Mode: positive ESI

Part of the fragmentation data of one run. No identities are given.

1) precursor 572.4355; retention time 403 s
peak_mz: 388.2875, 388.7878, 572.4376, 570.4580, 553.4272, 425.2653, 407.2635, 390.2818, 570.3716, 397.7947, 89.0612, 554.4346, 391.2940, 282.2846, 397.2933, 389.2980, 133.0852, 383.2492, 389.7943, 303.6852, 222.1407, 546.2369
INTENSITY: 100, 61, 55, 23, 18, 13, 11, 8, 8, 7, 7, 6, 6, 5, 5, 5, 4, 4, 4, 4, 4, 4

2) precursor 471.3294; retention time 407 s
peak_mz: 471.3304, 251.0437, 468.2777, 371.2052, 140.1097, 363.2078, 257.2444, 386.1599, 200.9987, 148.8985, 217.0881, 252.0554, 362.1674, 468.8405, 184.0731, 423.1815, 103.0403, 258.0379, 383.2669, 452.2375
INTENSITY: 100, 8, 5, 4, 4, 4, 4, 4, 4, 3, 3, 3, 3, 3, 3, 3, 3, 3, 3, 3

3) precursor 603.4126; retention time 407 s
peak_mz: 603.4041, 131.0779, 327.2551, 238.1462, 167.0739, 453.1901, 571.3158, 297.7043, 408.2745, 268.2725, 453.2564, 537.0881, 99.0292, 221.0776, 293.2095, 412.2172, 426.2775, 444.9812, 585.3199, 333.1706, 473.3091, 115.0543
INTENSITY: 100, 14, 13, 11, 9, 9, 9, 9, 8, 8, 8, 8, 8, 8, 8, 8, 8, 8, 8, 7, 7, 7

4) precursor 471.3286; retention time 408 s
peak_mz: 471.3321, 169.0848, 80.9503, 102.0674, 155.0655, 307.1071, 380.9168, 89.0617, 415.2030, 159.0757, 210.1230, 137.0618, 205.0715, 285.0713, 135.0923, 213.1607, 266.1622, 431.0251, 280.9198, 301.2154, 405.1888, 219.1360
INTENSITY: 100, 2, 2, 2, 2, 2, 2, 1, 1, 1, 1, 1, 1, 1, 1, 1, 1, 1, 1, 1, 1, 1

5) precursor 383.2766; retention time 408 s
peak_mz: 383.2747, 381.2402, 381.2992, 113.0726, 177.1674, 195.9872, 373.2076, 232.9005, 306.2814, 125.0014, 336.2084, 81.0713, 227.1431, 318.0315, 197.0460, 242.9887, 309.2704, 363.2903, 172.9273, 177.0092, 169.9555, 194.0432
INTENSITY: 100, 16, 9, 9, 9, 8, 7, 7, 7, 7, 7, 7, 7, 6, 6, 6, 6, 6, 6, 6, 5, 5

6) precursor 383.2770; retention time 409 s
peak_mz: 383.2788, 292.0826, 115.0826, 227.0568, 365.2940, 380.0016, 144.1139, 113.0702, 328.9238, 381.2555, 263.0888, 273.0293, 130.0697
INTENSITY: 100, 5, 5, 4, 4, 4, 4, 4, 3, 3, 3, 3, 3

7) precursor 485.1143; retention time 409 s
peak_mz: 485.1100, 482.8116, 482.3175, 387.1505, 482.4049, 469.3465, 131.0773, 465.3766, 177.1074, 345.1889, 259.1909, 448.3445, 479.0073, 427.4193, 449.3275, 283.1766, 402.2313, 407.2495, 440.0176, 327.1661, 483.3233, 85.1008
INTENSITY: 100, 29, 23, 18, 17, 16, 15, 15, 13, 12, 12, 11, 11, 11, 11, 10, 10, 10, 10, 10, 10, 9

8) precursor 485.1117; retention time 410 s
peak_mz: 485.1149, 482.3138, 483.3164, 283.1757, 299.2468, 89.0581, 464.2207, 482.8130, 465.3754, 483.4079, 367.0058, 151.1080, 225.0420, 293.1880, 407.2487, 223.0635, 482.3969, 341.3038, 356.2895, 373.1045, 402.9245, 218.1173
INTENSITY: 100, 34, 19, 13, 10, 10, 10, 9, 9, 8, 8, 7, 7, 7, 7, 6, 6, 5, 5, 5, 5, 5

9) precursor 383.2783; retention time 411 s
peak_mz: 383.2780, 129.0652, 223.0366, 369.3029, 381.6907, 258.9968, 381.3248, 127.0850, 303.1686, 161.0241, 123.0773, 131.0869, 143.1023, 165.0420, 194.9697, 321.1280, 227.0593, 359.7795, 363.2403, 309.0599, 217.0000, 307.2752
INTENSITY: 100, 5, 5, 5, 5, 5, 5, 4, 4, 4, 3, 3, 3, 3, 3, 3, 3, 3, 3, 3, 3, 3

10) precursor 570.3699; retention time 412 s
peak_mz: 570.3649, 568.3900, 210.1095, 80.0549, 537.4158, 568.3497, 144.0729, 402.2538, 189.0435, 469.2353, 196.1187, 307.1763, 457.3455, 218.0108, 155.0983, 407.0445, 126.0616, 274.0212, 330.0814, 419.2179, 445.1512, 461.7800
INTENSITY: 100, 13, 11, 8, 8, 8, 7, 7, 7, 7, 7, 7, 7, 6, 6, 6, 5, 5, 5, 5, 5, 5

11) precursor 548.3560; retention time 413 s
peak_mz: 548.3502, 545.3646, 545.4058, 133.0849, 200.1127, 177.1079, 316.1454, 507.4340, 538.8612, 152.1280, 188.0845, 395.2286, 374.7026, 165.9802, 134.0899, 161.1330, 316.9569, 426.3386, 189.1618, 312.1337, 386.3017, 396.7727
INTENSITY: 100, 24, 17, 13, 10, 9, 8, 8, 8, 7, 7, 7, 7, 7, 6, 6, 6, 6, 6, 6, 6, 6

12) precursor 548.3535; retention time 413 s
peak_mz: 548.3533, 545.4012, 133.0870, 546.3757, 221.1384, 545.3522, 545.8477, 188.1017, 232.1281, 401.2330, 128.0976, 108.0885, 109.0637, 111.0529, 418.2870, 254.1367, 275.1471, 471.3379, 537.3443, 266.1735, 329.1797, 227.0578
INTENSITY: 100, 17, 15, 9, 8, 7, 6, 6, 6, 6, 6, 5, 5, 5, 5, 4, 4, 4, 4, 4, 4, 4

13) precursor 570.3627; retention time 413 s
peak_mz: 570.3661, 567.3478, 405.0847, 133.0851, 320.2045, 457.3727, 167.0876, 347.3170, 171.1363, 487.1029, 176.1343, 383.3634, 568.3690, 177.1160, 323.1300, 469.1014, 527.3439, 116.9176, 241.0504, 279.2343, 313.2708, 522.2718
INTENSITY: 100, 23, 15, 12, 10, 10, 10, 9, 8, 8, 8, 8, 8, 7, 7, 7, 7, 7, 7, 6, 6, 6

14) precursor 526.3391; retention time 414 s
peak_mz: 526.3428, 310.3133, 524.3445, 177.1081, 330.2482, 270.3174, 89.0575, 90.0589, 289.1613, 133.0826, 354.3438, 371.3740, 221.1480, 247.1534, 415.2700, 523.5642, 83.0876, 155.0932, 167.1031, 491.2363, 271.0969, 287.1757
INTENSITY: 100, 20, 11, 10, 10, 9, 7, 7, 6, 6, 6, 6, 6, 6, 6, 6, 5, 5, 5, 5, 4, 4

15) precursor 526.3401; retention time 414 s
peak_mz: 526.3385, 133.0839, 523.3325, 89.0587, 254.1418, 85.0386, 515.8524, 193.1559, 415.2320, 282.1397, 102.0686, 523.4781, 309.9990, 131.0880, 199.0884, 205.0150, 524.3246, 442.2835, 469.3383, 475.7090, 485.2974, 158.0967
INTENSITY: 100, 11, 8, 7, 7, 6, 6, 5, 5, 5, 5, 5, 4, 4, 4, 4, 4, 4, 4, 4, 4, 4

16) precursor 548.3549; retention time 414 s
peak_mz: 548.3560, 545.4062, 545.3669, 546.4061, 133.0840, 546.3776, 320.8510, 545.8362, 484.3108, 121.0665, 149.0945, 421.2001, 509.3618, 243.1506, 331.2202, 380.2353, 173.0382, 249.0778, 249.1041, 423.1647, 508.0286, 155.1022
INTENSITY: 100, 25, 15, 13, 11, 8, 5, 4, 4, 4, 4, 4, 4, 4, 4, 4, 3, 3, 3, 3, 3, 3

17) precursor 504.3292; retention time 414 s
peak_mz: 504.3282, 501.3802, 501.3327, 501.8167, 177.1077, 188.1013, 352.7597, 427.1680, 85.1009, 167.0968, 479.3091, 502.4015, 502.3246, 318.9504, 463.2483, 502.3605, 341.2457, 209.1196, 242.1637, 245.1369, 87.0430, 395.2317
INTENSITY: 100, 16, 8, 7, 6, 6, 5, 5, 5, 5, 5, 4, 4, 4, 4, 4, 4, 4, 4, 4, 3, 3

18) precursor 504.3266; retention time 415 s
peak_mz: 504.3267, 501.3677, 501.3222, 502.3811, 502.3498, 89.0561, 177.1124, 501.8343, 207.0529, 171.0269, 265.1141, 397.7527, 133.0882, 141.1652, 298.1652, 501.7870, 212.1296, 404.2308, 155.1002, 210.1053, 386.1629, 485.3465
INTENSITY: 100, 5, 5, 5, 4, 3, 3, 2, 2, 2, 2, 2, 2, 2, 2, 2, 2, 2, 2, 2, 2, 2

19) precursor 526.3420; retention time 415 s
peak_mz: 526.3410, 221.1197, 221.1447, 106.0738, 481.2508, 383.2583, 523.2952, 133.0851, 143.0789, 310.3203, 197.1387, 316.1005, 496.8135, 333.1779, 341.3174, 188.1037, 180.1051, 227.1454, 313.2246, 86.1007, 208.1046, 455.2381
INTENSITY: 100, 7, 6, 5, 4, 4, 4, 4, 4, 4, 4, 4, 3, 3, 3, 3, 3, 3, 3, 3, 3, 3

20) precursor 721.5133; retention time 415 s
peak_mz: 721.5072, 382.8550, 640.3223, 706.4723, 719.4264, 718.5075, 715.0526, 131.0867, 170.8759, 585.3026, 251.1673, 536.2982, 633.3088, 371.6672, 439.2790, 593.0817, 155.0104, 227.0928, 391.2929, 537.4852, 576.0792, 449.1125
INTENSITY: 100, 10, 10, 9, 8, 7, 7, 6, 6, 6, 5, 5, 5, 5, 5, 5, 5, 4, 4, 4, 4, 4

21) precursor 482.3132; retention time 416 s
peak_mz: 482.3145, 177.1151, 480.3231, 133.0912, 144.0771, 373.2114, 131.0678, 479.8047, 221.1485, 178.1180, 180.1375, 479.3096, 188.0997, 376.2232, 155.0944, 457.2827, 124.0784, 166.0883, 189.0430, 207.0542, 199.1315, 198.1212
INTENSITY: 100, 5, 5, 5, 5, 4, 3, 3, 3, 3, 2, 2, 2, 2, 2, 2, 2, 2, 2, 2, 2, 2

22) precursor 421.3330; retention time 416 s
peak_mz: 421.3371, 357.2151, 358.2050, 259.1291, 284.1873, 97.0751, 243.0574, 419.2479, 240.9325, 300.0828, 387.2601, 312.9856, 262.1614, 111.0784, 155.0013, 238.1651, 340.2194
INTENSITY: 100, 10, 5, 5, 5, 5, 5, 5, 4, 4, 4, 4, 4, 3, 3, 3, 3

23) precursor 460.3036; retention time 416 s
peak_mz: 460.3025, 457.2922, 133.0856, 210.1188, 457.3592, 89.0575, 80.0584, 404.1617, 164.1066, 185.0777, 285.2860, 362.2256, 126.0423, 425.3412, 192.1397, 415.3524, 443.3393, 457.8394, 209.0794, 281.0475, 91.0583, 351.2125
INTENSITY: 100, 8, 8, 8, 7, 6, 6, 5, 4, 4, 4, 4, 4, 4, 4, 4, 4, 4, 4, 3, 3, 3

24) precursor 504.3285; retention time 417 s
peak_mz: 504.3269, 501.3724, 502.3424, 502.3860, 493.3490, 166.0889, 341.1311, 408.2364, 501.8250, 501.8556, 442.2885, 456.8267, 501.3001, 277.1672, 334.1777, 431.2823, 204.9627, 223.1885, 330.2413, 87.0450, 141.1669, 177.1127
INTENSITY: 100, 14, 11, 7, 5, 5, 4, 4, 4, 4, 4, 4, 4, 3, 3, 3, 3, 3, 3, 3, 3, 3

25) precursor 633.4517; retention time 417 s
peak_mz: 633.4583, 631.3981, 491.3273, 447.2347, 354.3368, 415.2435, 144.0949, 631.4542, 224.1008, 339.1440, 368.3285, 452.3219, 203.1783, 591.7205, 250.2289, 308.8570, 318.1745, 577.3648, 615.4420, 358.9374, 631.2336, 631.3452
INTENSITY: 100, 13, 10, 7, 7, 6, 5, 5, 4, 4, 4, 4, 4, 4, 4, 4, 4, 4, 4, 4, 4, 4

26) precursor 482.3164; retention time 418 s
peak_mz: 482.3157, 480.3099, 89.0606, 131.0688, 310.3087, 219.1356, 373.2053, 396.3623, 158.0898, 133.0911, 232.1315, 102.0190, 374.7110, 124.0805, 480.7581, 173.0779, 197.2268, 223.0632, 239.0716, 289.1714, 439.1352, 479.3006
INTENSITY: 100, 6, 4, 4, 4, 4, 4, 4, 4, 3, 3, 3, 3, 3, 3, 3, 3, 3, 3, 3, 3, 3

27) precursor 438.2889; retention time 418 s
peak_mz: 438.2885, 133.0867, 199.1224, 329.1890, 435.7785, 146.0966, 89.0585, 436.3391, 83.0864, 415.2574, 416.1606, 435.2803, 168.1032, 329.6823, 423.3186, 178.1138, 244.2116, 311.3220, 141.1626, 207.0558, 177.1095, 215.1625
INTENSITY: 100, 6, 4, 3, 2, 2, 2, 2, 2, 2, 1, 1, 1, 1, 1, 1, 1, 1, 1, 1, 1, 1

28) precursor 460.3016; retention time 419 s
peak_mz: 460.3022, 188.1059, 165.1255, 458.7975, 274.1569, 435.2701, 175.0276, 427.2819, 458.4565, 193.1629, 351.1544, 379.3390, 232.1336, 355.1446, 457.7841, 301.2178, 351.2042, 441.1225, 221.0146, 352.1842, 456.2740, 337.2597
INTENSITY: 100, 4, 3, 3, 3, 3, 3, 3, 3, 2, 2, 2, 2, 2, 2, 2, 2, 2, 2, 2, 2, 2

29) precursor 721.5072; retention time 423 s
peak_mz: 721.5070, 721.4041
INTENSITY: 100, 1

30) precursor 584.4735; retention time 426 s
peak_mz: 584.4759, 567.4493, 133.0877, 569.4515, 568.4505, 329.3052, 285.2791, 177.1149, 89.0572, 371.2324, 113.1317, 117.0900, 265.1693, 221.1316, 581.3433, 241.2685, 208.1294, 560.0095, 456.1972, 220.1254, 568.3874, 391.3420
INTENSITY: 100, 78, 18, 14, 14, 14, 13, 11, 9, 8, 6, 6, 5, 4, 4, 4, 4, 4, 3, 3, 3, 3

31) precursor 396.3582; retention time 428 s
peak_mz: 396.3614, 113.0707, 130.0982, 310.3110, 114.0744, 131.1026, 129.0660, 132.0765, 311.2938, 185.0041, 249.1943, 145.1003, 213.1196, 85.0993, 228.1853, 378.3494, 337.2048, 379.3264
INTENSITY: 100, 65, 48, 7, 5, 5, 4, 3, 3, 2, 2, 2, 2, 1, 1, 1, 1, 1

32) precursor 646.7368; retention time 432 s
peak_mz: 646.7291, 644.0055, 645.0671, 89.0622, 313.2282, 644.4967, 640.0917, 254.1465, 584.3663, 515.2662, 97.1044, 250.1854, 188.1057, 291.2654, 488.3101, 337.0000, 644.7479, 177.1142, 186.0209, 409.2551, 203.0575, 184.0745
INTENSITY: 100, 42, 19, 12, 10, 10, 10, 9, 9, 9, 9, 9, 8, 8, 8, 8, 8, 7, 7, 7, 7, 7

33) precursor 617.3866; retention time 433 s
peak_mz: 617.3802, 540.0018, 245.9377, 475.9945, 558.0122, 393.9726, 331.9539, 247.9307, 413.9737, 243.9419, 477.9863, 289.9380, 290.9244, 415.9725, 285.9507, 212.9161, 371.9729, 615.4142, 227.9276, 267.9421, 287.9424, 292.9108
INTENSITY: 100, 59, 35, 31, 30, 30, 28, 26, 26, 26, 22, 22, 20, 20, 17, 16, 16, 16, 14, 14, 13, 12

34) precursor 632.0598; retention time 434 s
peak_mz: 632.0538, 630.4171, 628.9142, 408.2375, 413.2825, 243.8083, 146.1184, 127.1099, 162.0865, 441.3902, 625.0833, 388.2833, 89.0600, 229.8082, 628.6908, 177.1048, 628.6431, 232.1293, 326.3089, 583.3229, 551.9072, 625.0020
INTENSITY: 100, 21, 19, 12, 12, 12, 11, 10, 10, 10, 10, 10, 9, 9, 9, 9, 9, 8, 8, 8, 8, 8

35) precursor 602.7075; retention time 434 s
peak_mz: 602.7079, 89.0567, 166.0909, 210.1180, 601.0379, 177.1116, 366.2570, 117.0948, 600.4181, 550.5678, 568.8320, 583.8072, 265.1736, 322.2448, 326.1940, 188.1040, 469.0163, 322.7454, 324.2014, 595.7053, 199.1268, 279.8232
INTENSITY: 100, 9, 7, 6, 6, 5, 5, 4, 4, 4, 4, 4, 4, 4, 4, 3, 3, 3, 3, 3, 3, 3

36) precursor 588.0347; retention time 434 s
peak_mz: 588.0339, 210.1136, 586.0302, 585.3768, 287.8342, 102.0681, 177.0992, 232.1293, 133.0899, 322.2365, 257.8145, 586.3613, 355.2667, 151.1108, 221.1358, 334.2465, 339.8998, 146.0807, 156.1429, 243.1494, 291.1798, 456.2195
INTENSITY: 100, 13, 12, 11, 11, 11, 8, 7, 7, 7, 7, 6, 6, 5, 5, 5, 5, 5, 5, 5, 5, 5

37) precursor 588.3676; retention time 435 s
peak_mz: 588.3677, 586.7081, 586.3741, 133.0844, 585.3820, 89.0591, 188.1048, 330.9037, 566.5616, 574.0389, 144.0735, 495.7675, 496.6017, 210.1218, 80.0523, 221.1143, 243.1275, 309.1717, 85.1042, 177.1003, 517.3239, 569.1891
INTENSITY: 100, 10, 9, 6, 5, 4, 4, 3, 3, 3, 3, 3, 3, 3, 3, 3, 3, 3, 3, 3, 2, 2

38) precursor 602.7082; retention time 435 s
peak_mz: 602.7094, 133.0850, 166.0919, 279.8266, 581.4137, 309.8260, 563.6450, 243.1483, 580.0590, 577.0917, 271.2116, 350.2509, 448.9224, 89.0586, 457.3091, 601.0294, 571.6885, 599.3917, 357.3216, 580.7251, 265.1404, 305.1835
INTENSITY: 100, 16, 15, 9, 7, 6, 6, 6, 6, 6, 5, 5, 5, 5, 5, 5, 5, 5, 5, 5, 4, 4

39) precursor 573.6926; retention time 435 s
peak_mz: 573.6889, 491.2757, 541.8629, 487.3300, 499.3593, 177.1100, 325.2239, 551.9403, 232.1337, 559.0421, 264.8209, 551.3571, 175.0902, 545.6298, 166.0892, 269.2888, 441.2628, 393.2346, 161.1266, 570.7239, 571.6990, 214.7953
INTENSITY: 100, 8, 6, 6, 6, 6, 5, 5, 5, 5, 5, 4, 4, 4, 4, 4, 4, 4, 4, 3, 3, 3

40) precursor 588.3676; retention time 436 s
peak_mz: 588.3646, 265.1468, 586.3776, 188.1063, 89.0613, 584.8847, 375.2018, 557.6439, 497.9618, 177.1120, 148.1307, 333.1896, 322.2449, 332.9055, 239.1436, 218.1161, 585.4474, 579.0518, 127.1536, 144.0778, 506.7441, 133.0869
INTENSITY: 100, 13, 13, 12, 9, 9, 9, 9, 8, 8, 8, 7, 7, 7, 7, 7, 7, 6, 6, 6, 6, 6

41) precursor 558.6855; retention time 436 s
peak_mz: 558.6819, 144.0781, 89.0593, 254.1433, 188.1041, 300.2244, 287.1706, 317.1959, 139.1505, 85.1016, 156.0984, 532.0372, 339.3224, 457.2954, 133.0882, 221.1364, 463.2959, 279.8264, 295.1526, 404.2362, 556.9167, 252.1570
INTENSITY: 100, 10, 7, 7, 6, 6, 5, 5, 4, 4, 4, 4, 4, 4, 3, 3, 3, 3, 3, 3, 3, 3

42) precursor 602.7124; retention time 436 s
peak_mz: 602.7102, 133.0852, 177.1115, 499.3585, 235.7953, 442.2401, 573.6940, 569.3041, 520.6240, 131.0813, 155.1002, 188.1033, 279.8152, 85.1032, 491.1794, 87.0455, 585.0067, 551.3168, 597.8644, 405.2082, 413.2678, 430.2856
INTENSITY: 100, 8, 8, 7, 7, 7, 6, 6, 6, 5, 5, 5, 5, 5, 4, 4, 4, 4, 4, 4, 4, 4

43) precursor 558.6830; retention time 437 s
peak_mz: 558.6817, 557.0299, 133.0876, 556.6798, 85.1023, 155.0970, 232.1293, 463.2501, 102.0708, 380.9926, 544.3517, 254.1387, 361.2068, 210.1186, 552.3800, 476.9396, 89.0604, 188.1008, 256.1546, 400.2943, 309.2808, 322.2401
INTENSITY: 100, 10, 6, 5, 4, 3, 3, 3, 2, 2, 2, 2, 2, 2, 2, 2, 2, 2, 2, 2, 2, 2

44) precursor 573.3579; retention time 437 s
peak_mz: 573.3583, 188.1046, 166.0925, 133.0865, 177.1110, 89.0573, 571.4349, 539.9834, 265.1507, 388.2883, 555.1520, 257.1395, 254.1439, 398.9388, 144.0782, 232.1275, 279.8271, 324.1745, 564.4146, 571.6832, 124.0863, 375.2142
INTENSITY: 100, 9, 8, 7, 7, 6, 6, 6, 5, 5, 5, 5, 5, 5, 4, 4, 4, 4, 4, 4, 4, 4

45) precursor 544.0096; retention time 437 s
peak_mz: 544.0054, 541.3565, 254.1451, 133.0870, 177.1113, 89.0608, 167.0702, 83.0886, 437.2399, 144.0755, 391.3062, 251.1399, 217.0930, 257.8127, 447.0081, 377.2192, 483.3426, 538.2073, 540.8405, 151.9748, 166.0912, 191.1868
INTENSITY: 100, 11, 11, 10, 10, 9, 8, 6, 5, 5, 4, 4, 4, 4, 4, 4, 4, 4, 4, 3, 3, 3

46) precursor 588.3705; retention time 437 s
peak_mz: 588.3669, 586.7151, 586.3834, 188.0996, 581.3845, 290.1312, 553.9642, 549.3093, 566.3433, 147.0369, 580.7100, 97.1038, 386.1794, 581.0430, 159.0760, 344.2555, 585.4413, 366.2638, 399.2691, 573.3568, 98.1078, 300.1685
INTENSITY: 100, 15, 12, 8, 8, 8, 6, 6, 6, 6, 6, 6, 6, 6, 5, 5, 5, 5, 5, 5, 5, 5

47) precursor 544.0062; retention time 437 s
peak_mz: 544.0067, 89.0597, 542.3416, 144.0769, 133.0869, 177.1106, 199.1242, 541.9996, 221.1133, 525.2920, 333.1905, 540.3663, 85.1006, 210.1164, 537.0305, 540.8555, 321.1307, 503.3351, 221.1355, 447.2461, 168.1064, 212.1317
INTENSITY: 100, 7, 6, 5, 5, 4, 4, 4, 3, 3, 2, 2, 2, 2, 2, 2, 2, 2, 2, 2, 2, 2

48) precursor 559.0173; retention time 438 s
peak_mz: 559.0174, 133.0843, 557.0241, 177.1131, 556.6791, 163.0297, 89.0564, 398.9416, 363.1370, 146.0904, 279.8213, 551.3569, 556.9667, 124.0841, 224.1087, 322.7448, 393.2133, 557.3364, 131.0688, 545.3505, 378.2086, 265.1875
INTENSITY: 100, 12, 8, 8, 8, 8, 5, 5, 5, 5, 5, 5, 5, 4, 4, 4, 4, 4, 4, 4, 4, 4

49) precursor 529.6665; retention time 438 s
peak_mz: 529.6666, 527.6547, 188.1026, 166.0903, 177.1094, 144.0777, 133.0821, 97.1013, 309.2754, 102.0701, 199.0487, 527.1945, 211.1222, 258.1035, 527.3329, 143.0785, 196.0812, 287.8420, 89.0571, 378.9695, 225.1029, 80.0545
INTENSITY: 100, 16, 13, 10, 8, 8, 7, 7, 5, 5, 5, 4, 4, 4, 4, 4, 4, 4, 4, 4, 3, 3

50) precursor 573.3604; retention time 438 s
peak_mz: 573.3585, 133.0811, 250.8096, 221.1384, 571.7025, 177.1169, 89.0586, 191.1205, 530.0046, 298.1714, 491.2905, 551.2892, 208.1326, 210.9675, 232.1261, 285.1425, 323.8453, 559.2612, 279.8232, 326.3003, 515.3552, 276.1581
INTENSITY: 100, 10, 8, 8, 6, 6, 6, 6, 5, 5, 5, 5, 5, 5, 5, 4, 4, 4, 4, 4, 4, 4

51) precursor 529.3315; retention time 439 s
peak_mz: 529.3301, 527.3208, 89.0635, 188.1047, 210.1171, 447.2532, 133.0867, 177.1118, 117.0871, 527.6592, 500.5070, 301.2321, 337.0139, 112.0769, 527.3712, 461.2970, 199.1142, 87.0413, 126.0612, 131.0727, 102.0673, 303.2407
INTENSITY: 100, 14, 9, 7, 7, 7, 6, 5, 5, 5, 5, 4, 4, 4, 4, 4, 4, 3, 3, 3, 3, 3

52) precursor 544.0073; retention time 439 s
peak_mz: 544.0065, 188.1070, 166.0896, 133.0854, 177.1132, 541.9932, 542.3549, 331.2405, 250.8032, 210.1160, 111.1160, 91.0628, 131.0694, 213.0089, 89.0631, 80.9462, 259.0638, 498.5400, 221.1417, 538.2789, 85.0995, 229.0698
INTENSITY: 100, 9, 7, 7, 6, 5, 5, 4, 4, 4, 3, 3, 3, 3, 3, 3, 3, 3, 3, 3, 2, 2

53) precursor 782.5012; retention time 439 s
peak_mz: 782.5004, 780.5227, 780.0140, 283.2614, 419.3314, 779.5505, 780.4288, 780.0760, 221.1349, 395.2607, 779.4124, 89.0593, 719.4851, 254.1397, 718.5529, 397.2369, 421.2462, 378.3022, 603.4474, 155.0969, 453.2637, 265.1666
INTENSITY: 100, 10, 9, 6, 6, 5, 3, 3, 3, 3, 3, 3, 3, 3, 2, 2, 2, 2, 2, 2, 2, 2

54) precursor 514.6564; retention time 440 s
peak_mz: 514.6540, 255.1712, 133.0869, 166.0953, 188.0981, 408.7283, 243.1216, 388.8390, 85.1023, 259.1253, 124.0779, 189.1039, 177.1145, 173.0777, 193.1595, 251.1216, 427.3101, 166.9452, 471.2221, 190.1172, 339.2548, 497.9809
INTENSITY: 100, 9, 7, 7, 6, 4, 4, 4, 4, 4, 4, 4, 3, 3, 3, 3, 3, 3, 3, 3, 3, 3

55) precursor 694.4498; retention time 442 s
peak_mz: 694.4484, 691.9708, 692.4645, 89.0609, 691.4962, 133.0849, 221.1369, 177.1149, 419.3248, 283.2637, 144.0772, 287.1787, 265.1694, 683.4785, 309.1965, 333.1892, 683.9573, 199.1252, 572.0302, 313.3052, 284.2643, 124.0824
INTENSITY: 100, 12, 7, 5, 4, 3, 3, 2, 2, 2, 2, 2, 2, 2, 1, 1, 1, 1, 1, 1, 1, 1

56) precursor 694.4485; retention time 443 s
peak_mz: 694.4473, 691.9647, 692.4789, 89.0622, 133.0810, 691.4933, 691.4221, 124.0813, 232.1322, 221.1377, 683.9520, 684.4614, 85.1011, 283.2151, 419.3156, 683.4721, 212.1459, 683.4207, 298.7025, 210.1179, 220.7509, 187.1405
INTENSITY: 100, 7, 7, 3, 2, 2, 2, 2, 2, 2, 2, 2, 2, 2, 2, 2, 2, 1, 1, 1, 1, 1

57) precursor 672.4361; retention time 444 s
peak_mz: 672.4349, 670.4601, 669.9641, 221.1414, 177.1103, 89.0600, 133.0869, 102.0673, 199.1234, 283.2603, 331.1886, 661.4485, 313.3122, 276.1497, 375.2461, 419.2135, 613.2247, 629.7723, 632.3385, 247.1926, 654.5242, 144.0772
INTENSITY: 100, 6, 6, 4, 3, 3, 2, 2, 1, 1, 1, 1, 1, 1, 1, 1, 1, 1, 1, 1, 1, 1

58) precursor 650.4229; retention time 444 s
peak_mz: 650.4224, 647.9385, 648.4492, 89.0590, 133.0836, 221.1383, 177.1170, 647.4766, 283.2670, 639.4327, 647.4187, 184.0741, 175.0932, 155.1001, 551.3138, 85.0999, 419.3314, 284.2720, 639.9300, 81.0672, 298.1750, 470.9359
INTENSITY: 100, 5, 4, 4, 3, 3, 3, 3, 2, 2, 2, 2, 1, 1, 1, 1, 1, 1, 1, 1, 1, 1

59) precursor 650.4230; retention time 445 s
peak_mz: 650.4221, 177.1107, 647.9398, 648.4415, 647.4717, 89.0602, 647.4147, 133.0853, 199.1293, 210.1128, 221.1452, 639.4355, 640.4089, 164.1042, 283.2515, 85.0992, 639.9254, 199.0958, 527.2805, 122.0552, 175.0977, 90.0646
INTENSITY: 100, 4, 3, 3, 3, 3, 2, 2, 1, 1, 1, 1, 1, 1, 1, 1, 1, 1, 1, 1, 1, 1

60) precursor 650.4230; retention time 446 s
peak_mz: 650.4219, 647.9443, 648.4430, 647.4749, 133.0886, 177.1130, 89.0603, 639.4324, 283.2607, 647.4072, 639.9210, 199.1226, 144.0743, 311.2667, 131.0714, 184.0735, 265.1606, 117.0929, 225.2596, 320.6984, 243.1488, 283.1716
INTENSITY: 100, 7, 5, 4, 4, 3, 3, 3, 2, 2, 2, 2, 2, 2, 2, 1, 1, 1, 1, 1, 1, 1

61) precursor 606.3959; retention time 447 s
peak_mz: 606.3956, 603.9085, 177.1128, 604.4279, 133.0867, 595.4052, 603.4391, 89.0593, 603.3981, 199.1249, 221.1412, 254.1481, 85.1002, 243.1562, 178.1140, 144.0796, 596.4014, 595.9098, 134.0876, 161.0481, 265.1668, 483.7858
INTENSITY: 100, 5, 4, 4, 3, 2, 2, 2, 2, 2, 1, 1, 1, 1, 1, 1, 1, 1, 1, 1, 1, 1

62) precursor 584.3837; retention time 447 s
peak_mz: 584.3833, 582.4063, 177.1114, 155.0980, 573.3868, 581.9001, 89.0587, 133.0883, 283.2564, 199.1217, 582.3597, 265.1590, 581.3895, 232.1236, 221.1383, 573.8817, 239.0817, 141.1306, 289.7513, 289.2441, 357.3483, 102.0597
INTENSITY: 100, 5, 4, 4, 3, 3, 2, 2, 2, 2, 2, 2, 1, 1, 1, 1, 1, 1, 1, 1, 1, 1

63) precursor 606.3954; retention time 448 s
peak_mz: 606.3967, 603.9081, 177.1240, 595.8946, 133.0843, 221.1405, 155.0997, 595.4151, 199.1235, 591.8677, 603.4521, 117.0724, 89.0583, 577.6353, 87.0418, 102.0649, 161.1210, 561.2966, 303.1418, 573.8593, 596.4169, 604.2123
INTENSITY: 100, 3, 3, 2, 2, 2, 2, 2, 2, 1, 1, 1, 1, 1, 1, 1, 1, 1, 1, 1, 1, 1
